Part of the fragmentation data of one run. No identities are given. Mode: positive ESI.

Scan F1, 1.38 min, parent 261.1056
(261.1057) 66 | (233.1078) 37 | (197.1037) 18 | (188.0821) 63 | (170.0414) 15 | (164.0417) 18 | (155.0519) 222 | (154.0442) 438 | (153.0364) 65 | (147.0137) 67 | (137.0455) 64 | (136.0438) 828 | (126.0453) 17 | (122.0260) 17 | (121.0312) 17 | (120.0457) 28 | (119.0144) 150 | (118.0303) 12 | (116.9514) 16 | (114.0196) 27 | (113.0355) 146 | (108.0161) 51 | (107.0125) 999 | (98.9373) 50 | (98.0218) 172 | (96.0057) 28 | (91.0146) 122 | (70.0210) 107

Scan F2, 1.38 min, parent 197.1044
(197.1044) 277 | (195.0643) 34 | (180.0760) 47 | (169.1061) 287 | (155.0482) 55 | (154.0443) 999 | (153.0365) 184 | (152.0775) 42 | (150.9395) 47 | (141.1074) 122 | (138.0344) 150 | (137.0389) 67 | (132.9257) 54 | (126.0457) 42 | (126.0087) 23 | (125.0812) 29 | (124.0784) 422 | (123.0089) 32 | (120.0466) 47 | (111.9909) 51 | (110.0332) 45 | (103.0161) 25 | (100.0378) 107 | (98.9368) 61 | (98.0214) 199 | (84.0400) 45 | (72.0368) 130 | (70.0210) 423

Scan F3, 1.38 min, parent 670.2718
(622.0285) 13 | (411.1995) 11 | (410.6532) 13 | (410.1440) 16 | (407.1928) 12 | (336.0801) 14 | (335.0828) 44 | (317.0677) 15 | (291.1027) 11 | (289.0907) 19 | (285.1028) 13 | (282.0764) 24 | (281.0820) 79 | (280.0807) 999 | (262.1072) 21 | (261.1063) 111 | (213.1021) 15 | (127.0544) 11

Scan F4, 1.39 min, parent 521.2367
(263.1121) 18 | (262.1087) 180 | (261.1055) 999 | (233.1080) 51 | (155.0520) 66 | (154.0443) 19 | (147.0130) 20 | (137.0471) 18 | (136.0437) 182 | (107.0125) 40 | (70.0207) 27

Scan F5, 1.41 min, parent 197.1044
(197.1040) 312 | (195.0878) 22 | (195.0632) 21 | (180.0752) 40 | (169.1060) 284 | (155.0486) 51 | (154.0444) 999 | (153.0364) 176 | (152.0773) 27 | (150.9389) 34 | (141.1074) 125 | (138.0343) 70 | (137.0385) 64 | (132.9253) 24 | (127.0536) 27 | (126.0454) 43 | (125.0812) 23 | (125.0383) 23 | (124.0782) 465 | (120.0455) 20 | (111.9912) 41 | (103.0170) 17 | (100.0376) 106 | (98.9372) 27 | (98.0215) 200 | (84.0392) 24 | (72.0371) 117 | (70.0212) 372

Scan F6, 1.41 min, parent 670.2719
(668.3454) 12 | (475.2285) 10 | (410.1537) 13 | (407.1877) 12 | (377.0903) 13 | (336.0816) 11 | (335.0787) 33 | (333.0428) 11 | (297.1137) 13 | (289.0930) 18 | (282.0721) 13 | (281.0830) 78 | (280.0807) 999 | (262.1038) 16 | (261.1060) 104 | (244.1110) 13 | (213.1030) 13

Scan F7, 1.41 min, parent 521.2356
(263.1122) 18 | (262.1089) 174 | (261.1055) 999 | (233.1085) 49 | (155.0526) 70 | (154.0441) 16 | (147.0137) 16 | (137.0474) 18 | (136.0436) 170 | (107.0124) 38 | (70.0210) 23

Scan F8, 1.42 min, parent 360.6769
(337.1392) 37 | (336.0823) 140 | (335.0789) 999 | (319.1110) 104 | (318.0690) 55 | (317.0674) 347 | (300.0588) 45 | (299.0548) 220 | (292.9695) 31 | (289.1395) 26 | (279.0478) 97 | (277.0123) 28 | (261.0381) 53 | (251.1320) 34 | (235.0987) 50 | (226.0966) 40 | (202.0214) 39 | (197.1047) 33 | (181.0362) 26 | (176.0924) 48 | (129.0695) 200 | (116.9507) 26 | (116.0352) 87 | (110.0352) 243 | (98.9364) 58 | (86.0567) 30 | (84.0391) 47 | (70.0215) 72

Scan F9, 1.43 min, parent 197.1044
(197.1039) 267 | (195.0882) 18 | (180.0757) 43 | (170.1093) 20 | (169.1061) 240 | (155.0490) 51 | (154.0442) 999 | (153.0363) 185 | (152.0775) 33 | (141.1074) 119 | (138.0338) 53 | (137.0389) 59 | (132.9258) 21 | (127.0526) 24 | (126.0445) 52 | (126.0088) 20 | (125.0818) 25 | (125.0372) 28 | (124.0783) 476 | (120.0464) 17 | (111.9909) 50 | (110.0347) 19 | (109.0512) 23 | (100.0378) 107 | (98.9370) 24 | (98.0217) 276 | (72.0370) 140 | (70.0209) 476

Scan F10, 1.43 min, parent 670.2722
(668.3389) 10 | (583.2128) 11 | (559.1839) 11 | (519.1266) 16 | (493.2457) 19 | (476.2393) 11 | (475.2338) 14 | (410.6549) 24 | (410.1485) 19 | (408.6518) 10 | (335.0780) 54 | (333.0346) 12 | (317.0699) 16 | (315.1205) 22 | (289.0860) 22 | (282.0774) 16 | (281.0839) 112 | (280.0809) 999 | (262.1107) 22 | (261.1071) 112 | (213.1002) 26

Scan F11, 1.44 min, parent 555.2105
(379.0940) 16 | (378.0961) 73 | (377.0926) 385 | (360.0839) 60 | (359.0802) 337 | (353.0907) 17 | (337.0828) 29 | (336.0820) 181 | (335.0787) 999 | (332.1081) 60 | (331.1031) 69 | (318.0701) 75 | (317.0674) 404 | (314.0963) 42 | (313.0911) 39 | (300.0589) 45 | (299.0554) 199 | (298.1008) 23 | (296.0857) 46 | (295.0823) 22 | (280.0797) 24 | (261.1048) 21 | (244.1116) 37 | (155.0518) 26 | (136.0430) 15 | (129.0692) 15 | (116.9507) 15 | (98.9376) 39

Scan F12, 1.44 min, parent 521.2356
(263.1117) 17 | (262.1087) 177 | (261.1054) 999 | (233.1078) 52 | (155.0521) 68 | (154.0444) 20 | (147.0136) 18 | (137.0473) 16 | (136.0437) 183 | (107.0123) 42 | (70.0212) 27

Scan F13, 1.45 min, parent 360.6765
(337.0866) 35 | (336.0826) 141 | (335.0783) 999 | (319.1091) 134 | (318.0710) 71 | (317.0676) 413 | (300.0560) 38 | (299.0551) 285 | (292.9681) 27 | (279.0478) 46 | (251.1310) 32 | (244.1092) 27 | (235.0995) 34 | (226.0962) 66 | (202.0231) 31 | (197.1060) 48 | (192.9927) 30 | (181.0349) 30 | (176.0912) 79 | (166.0318) 42 | (156.0475) 44 | (129.0691) 273 | (116.0356) 145 | (110.0357) 283 | (98.9370) 55 | (86.0559) 40 | (84.0399) 38 | (70.0211) 64

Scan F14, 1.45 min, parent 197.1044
(197.1047) 287 | (180.0756) 43 | (170.1097) 18 | (169.1063) 251 | (155.0488) 56 | (154.0442) 999 | (153.1093) 17 | (153.0362) 216 | (152.0779) 29 | (150.9391) 19 | (141.1075) 136 | (138.0346) 53 | (137.0392) 71 | (127.0530) 19 | (126.0448) 43 | (126.0085) 18 | (125.0823) 20 | (125.0370) 33 | (124.0782) 469 | (111.9911) 50 | (110.0319) 19 | (109.0505) 18 | (100.0378) 90 | (98.9376) 22 | (98.0218) 299 | (84.0398) 21 | (72.0372) 145 | (70.0210) 489

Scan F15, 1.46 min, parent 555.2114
(378.0952) 70 | (377.0921) 364 | (361.0822) 18 | (360.0823) 58 | (359.0802) 296 | (353.0907) 21 | (337.0815) 27 | (336.0826) 185 | (335.0794) 999 | (332.1072) 60 | (331.1060) 65 | (318.0698) 57 | (317.0682) 415 | (314.0958) 31 | (313.0936) 47 | (301.1362) 23 | (300.0606) 27 | (299.0567) 194 | (298.1010) 16 | (296.0865) 57 | (295.1481) 20 | (295.0824) 17 | (280.0810) 29 | (261.1053) 17 | (244.1093) 25 | (136.0436) 41 | (116.9502) 24 | (98.9378) 36

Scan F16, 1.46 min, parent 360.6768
(337.0836) 49 | (336.0822) 158 | (335.0795) 999 | (319.1106) 131 | (318.0732) 68 | (317.0663) 376 | (300.0614) 40 | (299.0536) 225 | (289.1409) 56 | (253.1122) 43 | (251.1328) 31 | (235.0992) 38 | (226.0978) 76 | (223.1352) 34 | (211.0066) 34 | (202.0208) 44 | (197.1055) 38 | (181.0355) 32 | (176.0917) 96 | (166.0328) 61 | (156.0506) 40 | (129.0693) 280 | (116.9512) 37 | (116.0359) 170 | (110.0350) 287 | (98.9378) 55 | (84.0397) 84 | (70.0209) 61

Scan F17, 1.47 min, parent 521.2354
(263.1123) 18 | (262.1089) 177 | (261.1054) 999 | (233.1080) 52 | (155.0522) 66 | (154.0439) 17 | (147.0137) 15 | (137.0471) 21 | (136.0439) 192 | (107.0124) 34 | (70.0209) 28

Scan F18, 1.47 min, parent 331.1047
(331.1056) 91 | (329.0663) 167 | (289.0894) 95 | (269.0401) 69 | (233.1232) 69 | (199.0822) 67 | (198.1036) 127 | (197.1031) 999 | (182.0702) 80 | (172.0880) 106 | (171.0831) 198 | (169.1046) 173 | (158.0654) 122 | (157.0778) 70 | (155.0536) 95 | (141.1068) 110 | (136.0450) 251 | (130.0332) 154 | (129.0686) 134 | (126.0253) 81 | (120.0461) 140 | (110.0331) 127 | (98.9382) 127 | (98.0219) 90 | (86.0581) 115 | (84.0391) 224 | (72.0374) 91 | (70.0210) 406

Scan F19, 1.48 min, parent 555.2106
(378.0952) 85 | (377.0916) 366 | (360.0826) 52 | (359.0798) 261 | (353.0895) 22 | (337.0872) 20 | (336.0826) 171 | (335.0791) 999 | (333.1088) 23 | (332.1075) 77 | (331.1048) 74 | (318.0695) 58 | (317.0669) 374 | (314.0962) 56 | (313.0924) 41 | (300.0581) 31 | (299.0558) 187 | (298.0985) 22 | (296.0844) 68 | (295.1486) 32 | (295.0834) 21 | (280.0794) 36 | (261.1074) 26 | (244.1096) 21 | (197.1058) 20 | (136.0442) 77 | (116.9515) 23 | (98.9367) 31

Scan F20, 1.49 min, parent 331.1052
(331.1075) 90 | (329.1795) 66 | (287.0536) 100 | (271.0800) 81 | (233.1268) 82 | (199.0808) 65 | (198.1058) 157 | (197.1037) 999 | (187.1178) 77 | (182.0703) 61 | (179.0944) 90 | (175.0955) 78 | (171.0855) 125 | (169.1062) 183 | (158.0626) 85 | (141.1062) 64 | (140.0758) 63 | (136.0449) 140 | (130.0315) 110 | (129.0700) 110 | (120.0472) 82 | (110.0365) 157 | (98.9372) 228 | (98.0224) 70 | (86.0552) 63 | (86.0181) 76 | (72.0377) 75 | (70.0215) 245

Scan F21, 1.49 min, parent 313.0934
(313.0910) 120 | (295.0830) 52 | (290.0982) 38 | (289.0916) 240 | (287.0520) 63 | (271.0782) 77 | (269.0410) 57 | (197.1025) 58 | (179.0913) 83 | (167.9813) 47 | (159.9775) 39 | (158.0677) 70 | (155.0508) 51 | (153.0357) 57 | (152.9748) 85 | (151.0940) 44 | (141.9627) 50 | (136.0414) 44 | (134.9639) 150 | (130.0320) 46 | (129.0681) 53 | (116.9507) 476 | (110.0357) 205 | (107.0116) 45 | (98.9372) 999 | (86.0568) 76 | (84.0379) 47 | (70.0206) 93

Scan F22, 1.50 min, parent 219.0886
(204.0486) 15 | (152.9768) 94 | (146.0295) 18 | (144.0496) 54 | (143.0438) 24 | (134.9638) 224 | (134.0234) 17 | (133.9278) 17 | (133.0191) 24 | (121.0288) 18 | (120.0462) 44 | (118.0326) 20 | (116.9510) 432 | (110.0348) 23 | (107.0122) 16 | (99.9401) 38 | (98.9373) 999 | (71.9075) 40

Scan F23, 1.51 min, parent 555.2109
(378.0951) 76 | (377.0919) 347 | (360.0850) 49 | (359.0802) 283 | (339.0707) 21 | (337.0851) 36 | (336.0814) 183 | (335.0787) 999 | (332.1090) 91 | (331.1043) 83 | (318.0718) 75 | (317.0677) 424 | (314.0967) 61 | (313.0926) 48 | (300.0588) 36 | (299.0560) 196 | (298.0967) 25 | (296.0848) 50 | (295.1520) 32 | (295.0825) 23 | (280.0807) 39 | (261.1046) 66 | (247.0880) 37 | (244.1096) 37 | (197.1041) 23 | (136.0425) 116 | (127.0531) 31 | (98.9372) 58

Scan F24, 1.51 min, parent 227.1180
(227.1174) 581 | (201.0412) 67 | (199.1209) 310 | (182.0900) 85 | (170.0407) 999 | (169.0322) 72 | (168.0532) 227 | (158.0678) 561 | (156.0516) 100 | (154.0938) 80 | (154.0385) 78 | (153.1080) 258 | (153.0357) 90 | (144.0505) 104 | (143.0429) 329 | (136.0796) 640 | (130.0321) 192 | (129.0348) 97 | (126.0083) 69 | (125.0374) 101 | (124.0775) 91 | (114.0562) 98 | (114.0200) 600 | (86.0559) 452 | (86.0186) 416 | (84.0396) 81 | (70.0202) 133 | (68.0055) 140

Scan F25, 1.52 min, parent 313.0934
(313.0909) 85 | (295.0827) 46 | (289.0957) 95 | (285.0724) 44 | (271.0784) 74 | (269.0419) 36 | (211.9770) 70 | (208.9806) 36 | (179.0925) 81 | (175.0927) 62 | (169.1037) 40 | (167.9836) 38 | (155.0515) 44 | (152.9771) 37 | (143.0853) 37 | (141.0724) 34 | (139.0177) 34 | (136.0437) 50 | (134.9637) 186 | (129.0678) 51 | (127.0539) 34 | (120.0468) 44 | (116.9498) 398 | (110.0359) 150 | (98.9373) 999 | (86.0559) 65 | (84.0393) 65 | (70.0208) 49

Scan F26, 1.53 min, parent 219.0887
(176.9827) 16 | (158.9700) 18 | (158.0560) 14 | (152.9767) 68 | (151.9416) 25 | (146.0323) 16 | (144.0491) 25 | (134.9646) 239 | (133.0188) 14 | (130.0333) 18 | (118.9843) 26 | (116.9508) 389 | (111.0371) 16 | (107.0120) 29 | (103.0167) 26 | (102.9308) 14 | (98.9373) 999 | (91.0145) 16 | (71.9075) 32 | (70.0209) 16

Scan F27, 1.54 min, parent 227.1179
(227.1175) 549 | (199.1196) 343 | (181.0707) 34 | (171.0466) 73 | (170.0413) 999 | (169.0330) 72 | (168.0526) 65 | (158.0682) 133 | (158.0021) 37 | (156.0511) 45 | (154.0935) 97 | (153.1092) 224 | (153.0362) 50 | (143.0428) 105 | (136.0802) 417 | (130.0331) 44 | (126.0087) 60 | (125.0384) 62 | (124.0777) 50 | (115.0217) 40 | (114.0558) 156 | (114.0196) 454 | (98.0086) 31 | (86.0555) 383 | (86.0194) 568 | (80.0072) 47 | (70.0205) 93 | (68.0051) 126

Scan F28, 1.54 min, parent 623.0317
(623.0312) 873 | (558.0144) 330 | (541.0056) 86 | (540.0034) 999 | (478.9835) 41 | (477.9838) 380 | (475.9884) 219 | (457.9781) 63 | (455.9809) 196 | (415.9645) 131 | (413.9695) 154 | (395.9564) 45 | (393.9621) 240 | (391.9652) 37 | (373.9546) 48 | (353.9441) 49 | (351.9500) 95 | (335.0800) 41 | (333.9373) 42 | (331.9427) 117 | (329.9441) 46 | (292.9086) 35 | (291.9240) 43 | (290.9115) 46 | (289.9270) 69 | (287.9318) 50 | (280.0804) 84 | (269.9198) 50

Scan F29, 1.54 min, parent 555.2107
(378.0970) 79 | (377.0931) 362 | (360.0828) 60 | (359.0800) 217 | (336.0812) 169 | (335.0793) 999 | (332.1088) 64 | (331.1045) 75 | (318.0694) 51 | (317.0665) 353 | (314.0967) 38 | (313.0930) 43 | (300.0579) 28 | (299.0565) 187 | (298.1020) 41 | (296.0845) 64 | (295.1476) 86 | (295.0905) 46 | (280.0809) 53 | (261.1048) 114 | (247.0892) 90 | (244.1127) 23 | (227.1172) 38 | (155.0522) 44 | (136.0441) 200 | (129.0693) 23 | (127.0530) 23 | (98.9382) 31

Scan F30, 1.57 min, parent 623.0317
(623.0314) 877 | (558.0142) 338 | (541.0043) 98 | (540.0028) 999 | (478.9804) 37 | (477.9833) 391 | (475.9882) 219 | (457.9791) 63 | (455.9809) 201 | (415.9646) 123 | (413.9691) 147 | (395.9586) 42 | (393.9622) 216 | (373.9544) 58 | (353.9449) 50 | (351.9494) 96 | (349.9532) 36 | (331.9409) 130 | (329.9454) 41 | (309.9373) 36 | (291.9239) 45 | (290.9142) 45 | (289.9275) 72 | (287.9316) 55 | (280.0799) 94 | (269.9196) 56

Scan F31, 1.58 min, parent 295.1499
(289.0918) 74 | (271.0775) 52 | (247.0891) 140 | (235.0569) 28 | (231.0909) 75 | (219.0924) 46 | (202.0616) 47 | (197.1039) 63 | (175.0607) 44 | (147.0140) 33 | (146.0307) 39 | (141.0337) 31 | (137.0469) 65 | (136.0436) 999 | (134.9640) 50 | (132.9273) 42 | (121.0289) 23 | (120.0462) 82 | (119.0148) 257 | (118.0295) 37 | (116.9507) 123 | (112.9993) 30 | (110.0349) 36 | (107.0125) 45 | (100.0369) 37 | (98.9368) 387 | (91.0142) 252 | (84.0398) 27

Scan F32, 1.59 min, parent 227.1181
(227.1176) 423 | (210.0905) 37 | (199.1193) 294 | (182.0937) 31 | (181.1078) 39 | (171.0465) 88 | (170.0409) 999 | (169.0335) 80 | (168.0525) 30 | (158.0673) 62 | (158.0017) 45 | (154.0935) 38 | (153.1093) 261 | (153.0372) 32 | (143.0459) 79 | (136.0806) 442 | (130.0324) 39 | (126.0098) 58 | (125.0380) 73 | (124.0779) 54 | (114.0560) 103 | (114.0193) 487 | (86.0556) 382 | (86.0196) 488 | (80.0073) 53 | (70.0206) 52 | (69.0260) 34 | (68.0049) 140

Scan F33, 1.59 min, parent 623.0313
(623.0314) 890 | (559.0176) 36 | (558.0132) 301 | (541.0049) 92 | (540.0035) 999 | (477.9839) 380 | (475.9894) 231 | (457.9767) 50 | (455.9807) 186 | (415.9652) 134 | (413.9699) 144 | (393.9626) 221 | (353.9449) 45 | (352.9344) 34 | (351.9491) 88 | (349.9543) 40 | (331.9409) 112 | (329.9463) 36 | (311.9310) 36 | (309.9382) 35 | (291.9243) 38 | (290.9117) 52 | (289.9270) 75 | (287.9321) 51 | (280.0803) 69 | (274.9184) 34 | (269.9192) 36 | (125.9579) 38

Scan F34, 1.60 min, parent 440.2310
(425.2067) 125 | (361.1169) 188 | (343.1075) 114 | (335.0780) 168 | (280.0810) 167 | (272.1444) 343 | (261.1062) 171 | (255.1269) 131 | (250.1339) 102 | (235.0670) 233 | (227.1176) 148 | (212.1185) 97 | (211.1209) 139 | (197.1046) 343 | (183.1234) 141 | (175.0906) 85 | (171.0487) 165 | (156.0508) 106 | (155.0523) 999 | (143.0500) 223 | (136.0435) 106 | (130.0336) 99 | (129.0695) 83 | (127.0533) 625 | (110.0351) 123 | (98.9378) 110 | (86.0192) 108 | (70.0214) 119

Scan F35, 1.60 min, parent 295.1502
(289.0905) 122 | (271.0815) 53 | (253.0651) 36 | (247.0894) 122 | (235.0560) 38 | (231.0925) 138 | (197.1049) 38 | (186.0680) 30 | (175.0595) 58 | (150.9392) 61 | (147.0135) 32 | (146.0283) 39 | (137.0459) 73 | (136.0436) 999 | (134.9636) 72 | (132.9266) 32 | (130.0330) 45 | (129.0697) 28 | (127.0552) 33 | (120.0467) 60 | (119.0151) 245 | (116.9500) 59 | (112.9999) 31 | (110.0335) 30 | (107.0131) 122 | (98.9371) 250 | (91.0146) 284 | (86.0562) 42

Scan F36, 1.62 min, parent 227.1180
(227.1174) 542 | (210.0892) 50 | (199.1198) 324 | (182.0910) 48 | (181.1077) 41 | (181.0701) 47 | (171.0459) 89 | (170.0413) 999 | (169.0335) 131 | (158.0674) 61 | (154.0946) 62 | (153.1089) 266 | (153.0367) 63 | (143.0458) 104 | (136.0801) 394 | (128.0737) 42 | (126.0093) 69 | (125.0373) 154 | (124.0786) 53 | (114.0560) 148 | (114.0192) 481 | (98.0097) 43 | (96.0060) 38 | (86.0557) 412 | (86.0191) 617 | (80.0075) 48 | (70.0210) 83 | (68.0050) 143

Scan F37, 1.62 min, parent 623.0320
(623.0315) 907 | (558.0142) 327 | (541.0055) 87 | (540.0034) 999 | (478.9788) 44 | (477.9841) 433 | (475.9884) 220 | (457.9775) 74 | (455.9810) 227 | (415.9648) 172 | (413.9681) 154 | (395.9582) 57 | (393.9614) 237 | (391.9667) 38 | (373.9547) 50 | (353.9452) 46 | (351.9485) 115 | (349.9514) 42 | (333.9363) 38 | (331.9410) 154 | (329.9446) 52 | (291.9250) 43 | (290.9122) 50 | (289.9275) 87 | (287.9326) 60 | (274.9163) 38 | (269.9209) 40 | (125.9576) 42

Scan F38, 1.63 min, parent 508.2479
(508.2463) 384 | (490.2365) 48 | (437.2073) 44 | (420.1976) 45 | (419.1968) 174 | (392.2025) 77 | (391.1999) 257 | (335.0748) 41 | (329.0685) 208 | (311.0573) 49 | (284.0935) 57 | (283.0892) 380 | (280.0803) 45 | (267.0596) 132 | (261.1053) 123 | (249.1004) 41 | (228.0948) 72 | (227.0929) 661 | (223.1341) 45 | (209.0807) 137 | (181.0791) 60 | (166.0320) 61 | (156.0479) 57 | (138.0348) 43 | (136.0440) 56 | (111.0375) 58 | (110.0353) 999 | (86.0554) 130

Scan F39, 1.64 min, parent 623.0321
(623.0317) 752 | (559.0157) 40 | (558.0144) 297 | (541.0054) 95 | (540.0027) 999 | (477.9840) 384 | (475.9882) 223 | (457.9770) 58 | (455.9819) 197 | (415.9637) 154 | (413.9681) 150 | (395.9576) 48 | (393.9610) 243 | (373.9549) 47 | (353.9453) 41 | (352.9340) 42 | (351.9482) 94 | (349.9544) 39 | (333.9377) 40 | (331.9408) 140 | (329.9450) 39 | (291.9238) 51 | (290.9106) 54 | (289.9276) 76 | (287.9317) 48 | (274.9146) 35 | (269.9201) 52 | (125.9580) 46

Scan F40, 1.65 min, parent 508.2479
(508.2475) 420 | (490.2369) 46 | (437.2073) 84 | (420.1980) 43 | (419.1950) 183 | (401.1824) 34 | (392.2020) 67 | (391.2001) 368 | (373.1869) 35 | (329.0660) 121 | (284.0935) 47 | (283.0895) 292 | (267.0603) 146 | (261.1052) 42 | (254.1315) 38 | (228.0952) 53 | (227.0929) 581 | (209.0811) 106 | (203.0555) 45 | (181.0747) 47 | (171.0502) 38 | (156.0477) 67 | (155.0529) 35 | (138.0342) 54 | (120.0456) 41 | (111.0385) 116 | (110.0352) 999 | (86.0564) 102

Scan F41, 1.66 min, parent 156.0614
(150.9381) 493 | (143.0407) 751 | (142.9228) 108 | (142.0299) 103 | (137.0389) 103 | (132.9266) 503 | (130.0354) 216 | (127.0531) 999 | (118.0298) 182 | (115.0182) 187 | (114.9710) 113 | (113.9286) 132 | (110.0272) 157 | (100.9053) 103 | (99.0531) 231 | (98.9377) 471 | (91.0135) 239 | (90.9091) 158 | (83.0290) 116 | (82.0240) 439 | (72.8932) 737 | (70.9125) 199 | (70.0209) 721

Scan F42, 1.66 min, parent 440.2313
(425.2101) 115 | (361.1171) 342 | (343.1074) 228 | (319.1018) 106 | (312.1529) 123 | (272.1434) 341 | (255.1236) 111 | (253.0752) 220 | (235.0645) 698 | (228.1213) 147 | (227.1180) 694 | (217.0526) 255 | (212.1207) 125 | (212.0811) 114 | (211.1214) 402 | (197.1033) 329 | (183.1225) 243 | (171.0500) 307 | (156.0560) 118 | (155.0517) 951 | (143.0510) 172 | (129.0683) 99 | (127.0531) 999 | (110.0350) 98 | (98.9369) 259 | (86.0563) 131 | (86.0199) 111 | (70.0211) 213

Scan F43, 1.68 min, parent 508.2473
(508.2462) 452 | (420.1999) 45 | (419.1963) 181 | (392.2010) 60 | (391.1987) 335 | (357.1909) 31 | (351.0558) 52 | (329.0652) 67 | (283.0891) 253 | (267.0600) 129 | (254.1300) 31 | (251.1302) 42 | (228.0952) 72 | (227.0937) 534 | (215.1173) 30 | (209.0803) 157 | (181.0780) 53 | (171.0493) 31 | (166.0330) 50 | (156.0482) 95 | (138.0353) 57 | (136.0447) 30 | (129.0670) 31 | (120.0459) 49 | (111.0376) 77 | (110.0351) 999 | (86.0562) 127 | (83.0203) 34

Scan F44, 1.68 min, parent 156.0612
(153.0327) 172 | (152.9744) 149 | (150.9388) 747 | (143.0424) 674 | (142.0320) 141 | (132.9245) 775 | (130.0319) 199 | (127.0532) 688 | (118.0288) 376 | (117.0235) 216 | (116.9508) 222 | (99.0538) 275 | (98.9365) 527 | (98.0208) 206 | (90.9091) 331 | (84.9992) 197 | (82.0233) 772 | (72.8933) 999 | (70.9138) 290 | (70.0212) 812

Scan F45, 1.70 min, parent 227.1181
(227.1181) 974 | (210.0897) 58 | (199.1199) 396 | (183.1238) 54 | (182.0918) 59 | (181.1063) 67 | (181.0706) 145 | (170.0413) 689 | (169.0336) 87 | (154.0930) 126 | (153.1087) 239 | (153.0726) 78 | (143.0505) 138 | (137.0823) 41 | (136.0800) 491 | (126.0176) 51 | (125.0372) 347 | (124.0781) 55 | (114.0557) 436 | (114.0195) 517 | (94.0267) 45 | (86.0557) 250 | (86.0194) 999 | (84.0033) 50 | (80.0072) 78 | (72.0006) 163 | (70.0206) 64 | (68.0049) 242

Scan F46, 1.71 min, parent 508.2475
(508.2488) 363 | (437.2096) 66 | (420.1974) 48 | (419.1955) 190 | (392.2023) 107 | (391.1992) 243 | (373.1876) 26 | (351.0587) 52 | (340.1834) 25 | (319.1019) 28 | (283.0898) 166 | (267.0611) 105 | (237.0733) 27 | (228.0974) 78 | (227.0937) 534 | (223.1373) 43 | (210.0865) 24 | (209.0804) 133 | (181.0791) 48 | (166.0322) 31 | (145.0676) 25 | (138.0339) 50 | (136.0426) 37 | (129.0686) 51 | (120.0458) 30 | (111.0383) 70 | (110.0350) 999 | (86.0558) 69

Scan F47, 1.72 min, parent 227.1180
(227.1181) 999 | (210.0901) 52 | (199.1200) 339 | (183.1231) 45 | (182.0911) 67 | (181.1076) 57 | (181.0709) 111 | (170.0413) 594 | (169.0337) 70 | (154.0929) 119 | (153.1089) 212 | (153.0730) 64 | (153.0359) 38 | (143.0503) 141 | (136.0802) 561 | (128.0737) 39 | (126.0185) 66 | (125.0375) 270 | (124.0778) 64 | (114.0558) 467 | (114.0196) 499 | (94.0259) 52 | (86.0560) 157 | (86.0193) 977 | (84.0038) 42 | (80.0079) 61 | (72.0008) 160 | (68.0049) 231

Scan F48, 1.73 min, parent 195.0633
(195.0636) 253 | (181.1079) 22 | (180.0094) 14 | (169.9840) 17 | (169.1044) 20 | (165.1092) 12 | (161.9945) 12 | (154.0441) 117 | (153.0364) 25 | (151.9729) 14 | (150.9384) 33 | (139.0379) 58 | (138.0344) 999 | (135.0604) 12 | (132.9246) 28 | (124.0784) 50 | (123.9739) 25 | (123.0088) 145 | (122.0492) 15 | (111.0191) 16 | (110.0348) 244 | (109.0036) 35 | (98.0214) 47 | (83.0191) 64 | (72.8929) 16 | (72.0375) 17 | (70.0210) 44 | (69.0004) 20

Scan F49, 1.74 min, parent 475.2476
(368.6746) 74 | (368.1737) 121 | (320.1082) 40 | (319.1044) 299 | (303.0549) 50 | (301.0918) 161 | (283.0807) 126 | (273.1105) 299 | (267.1154) 234 | (265.0700) 94 | (264.1057) 127 | (255.0980) 36 | (252.0676) 42 | (251.0636) 232 | (250.1053) 178 | (249.1023) 999 | (229.1341) 53 | (228.1206) 91 | (227.1178) 567 | (199.1201) 57 | (183.1239) 50 | (181.1070) 40 | (181.0699) 35 | (169.0805) 36 | (151.0302) 41 | (129.0688) 44 | (86.0557) 66 | (70.0209) 37

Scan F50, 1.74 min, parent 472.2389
(377.1792) 73 | (369.1744) 30 | (368.6750) 160 | (368.1731) 407 | (361.1772) 32 | (360.6780) 38 | (359.1689) 26 | (319.1049) 138 | (301.0922) 97 | (283.0808) 62 | (273.1108) 375 | (267.1140) 207 | (265.0792) 58 | (264.1053) 134 | (255.0989) 40 | (251.0641) 84 | (250.1054) 94 | (249.1022) 999 | (245.1670) 90 | (245.1093) 46 | (228.1217) 105 | (227.1183) 662 | (199.1198) 37 | (197.1038) 39 | (181.0713) 28 | (155.0538) 28 | (130.0330) 35 | (86.0555) 59

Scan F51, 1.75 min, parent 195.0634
(195.0628) 259 | (181.1094) 22 | (154.0438) 29 | (150.9388) 21 | (139.0368) 49 | (138.0344) 999 | (132.9254) 15 | (124.0780) 13 | (123.0086) 147 | (111.0384) 11 | (111.0191) 13 | (110.0350) 247 | (109.0029) 54 | (98.0207) 13 | (97.0001) 13 | (83.0191) 63 | (70.0212) 20 | (68.9999) 20

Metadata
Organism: Paenibacillus
MS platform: impact HD
Study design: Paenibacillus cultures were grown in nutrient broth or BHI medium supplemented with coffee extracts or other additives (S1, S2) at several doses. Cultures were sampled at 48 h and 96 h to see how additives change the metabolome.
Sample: time: 96 h; medium: BHI; material: bacterial culture extract; treatment: coffee extract
Dataset: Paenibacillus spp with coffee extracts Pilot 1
